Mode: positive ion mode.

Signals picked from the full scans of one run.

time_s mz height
7 54.0 4.5e2
7 140.0 3.2e2
7 245.2 1.3e2
7 129.0 3.7e2
7 182.9 3.6e2
7 171.1 2.0e2
7 190.1 1.9e2
8 75.0 5.2e2
8 280.8 4.3e2
8 154.2 3.2e2
8 75.8 1.8e2
8 243.0 1.0e2
8 50.1 4.2e2
8 117.1 4.0e2
8 37.1 2.0e2
8 209.9 1.8e2
8 225.0 1.5e2
8 160.1 1.1e2
8 177.0 3.2e2
8 235.2 3.0e2
8 219.3 2.7e2
8 206.2 2.7e2
9 77.0 7.3e2
9 191.0 4.2e2
9 197.1 4.2e2
9 131.0 3.7e2
9 44.9 2.8e2
9 253.2 2.3e2
9 162.0 1.3e2
9 157.0 1.2e2
9 203.2 2.0e2
9 144.0 1.4e2
10 98.1 6.6e2
10 51.0 5.1e2
10 112.1 4.0e2
10 168.0 2.9e2
10 173.1 2.0e2
10 215.1 1.6e2
10 135.1 5.4e2
10 165.2 4.5e2
10 194.9 1.8e2
10 93.0 5.6e2
10 178.2 2.5e2
10 182.0 2.5e2
10 150.2 2.4e2
10 156.1 2.3e2
10 194.0 1.9e2
10 141.9 1.8e2
11 281.2 3.8e2
11 103.0 3.5e2
11 139.0 3.3e2
11 108.3 3.2e2
11 221.1 2.8e2
11 158.9 2.8e2
11 122.1 2.1e2
11 202.1 1.0e2
11 218.9 2.6e2
11 104.0 2.2e2
11 355.1 8.7e1
11 91.9 3.5e2
11 169.1 3.4e2
11 50.1 3.2e2
11 182.1 2.3e2
11 143.0 2.3e2
11 58.9 1.3e2
12 123.1 4.5e2
12 191.2 3.1e2
12 140.1 2.8e2
12 45.1 2.5e2
12 250.1 2.3e2
12 234.0 1.5e2
12 37.1 8.5e1
12 54.1 4.8e2
12 183.0 3.2e2
12 148.8 2.5e2
12 72.1 2.3e2
12 161.1 2.2e2
12 196.2 2.0e2
12 247.2 1.6e2
12 42.1 8.1e2
12 123.0 5.9e2
12 167.0 3.8e2
12 128.0 2.9e2
12 65.9 2.6e2
12 171.1 1.8e2
13 155.0 3.7e2
13 140.9 2.9e2
13 246.1 1.7e2
13 40.1 5.8e2
13 53.0 5.3e2
13 75.1 3.5e2
13 116.9 3.4e2
13 130.1 1.5e2
13 38.0 3.4e2
13 280.8 2.1e2
13 138.1 1.8e2
14 192.0 2.4e2
14 102.1 2.2e2
14 136.2 2.1e2
14 233.1 1.3e2
14 177.9 2.8e2
14 132.0 2.1e2
14 195.0 2.0e2
14 116.1 2.0e2
15 112.9 2.1e2
15 103.9 1.1e2
15 74.9 5.2e2
15 151.1 3.1e2
15 149.0 2.4e2
16 73.9 1.7e2
16 147.0 1.6e2
16 118.1 1.9e2
16 203.1 1.2e2
17 128.9 3.6e2
17 117.1 2.3e2
17 120.1 2.2e2
17 61.9 1.5e2
17 107.0 3.1e2
17 50.1 2.7e2
17 192.8 2.4e2
17 80.0 2.4e2
17 211.1 1.8e2
17 78.2 3.5e2
18 190.9 2.2e2
18 166.1 1.8e2
18 84.1 2.9e2
18 147.1 2.2e2
19 106.1 2.1e2
19 111.2 2.0e2
19 56.1 5.4e2
20 118.1 1.4e2
21 64.0 2.2e2
22 54.2 2.9e2
22 65.0 2.4e2
22 37.0 1.4e2
22 153.9 1.4e2
23 75.2 2.2e2
23 281.1 2.1e2
23 104.0 1.8e2
23 192.8 1.1e2
24 107.0 1.4e2
26 78.1 3.4e2
26 79.0 2.9e2
27 53.0 1.4e2
27 51.8 1.1e2
28 191.1 2.5e2
28 57.0 1.7e2
28 39.1 2.6e2
29 105.0 1.5e2
29 63.9 1.3e2
30 65.9 1.3e2
31 74.7 1.2e2
31 73.1 1.1e2
31 45.0 1.7e2
31 193.0 1.2e2
31 49.9 1.2e2
34 72.9 2.8e2
35 42.9 2.0e2
35 207.0 4.6e2
35 281.1 2.6e2
35 50.1 1.2e2
37 78.2 4.7e2
37 54.9 1.6e2
39 77.9 1.7e2
39 73.0 9.3e1
39 79.1 9.3e1
39 38.1 8.8e1
40 281.0 1.5e2
40 42.0 1.4e2
42 77.0 1.4e2
43 43.9 3.4e2
44 206.9 4.2e2
45 78.1 2.7e2
47 72.9 2.4e2
48 55.1 9.6e1
49 41.1 1.9e2
51 42.9 1.4e2
53 38.9 2.0e2
53 78.1 2.9e2
60 39.1 1.7e2
63 40.0 4.9e3
64 32.0 5.6e4
64 44.0 5.0e4
64 60.0 4.3e2
64 193.0 2.8e2
64 106.0 2.6e2
64 63.0 6.5e2
64 105.1 5.2e2
64 64.0 5.2e2
64 140.8 3.4e2
64 96.0 3.4e2
64 109.0 3.0e2
64 61.8 2.7e2
64 71.1 2.5e2
64 68.0 2.2e2
64 157.2 1.9e2
64 158.0 1.2e2
65 31.1 1.0e4
65 34.1 4.3e3
65 33.0 1.8e3
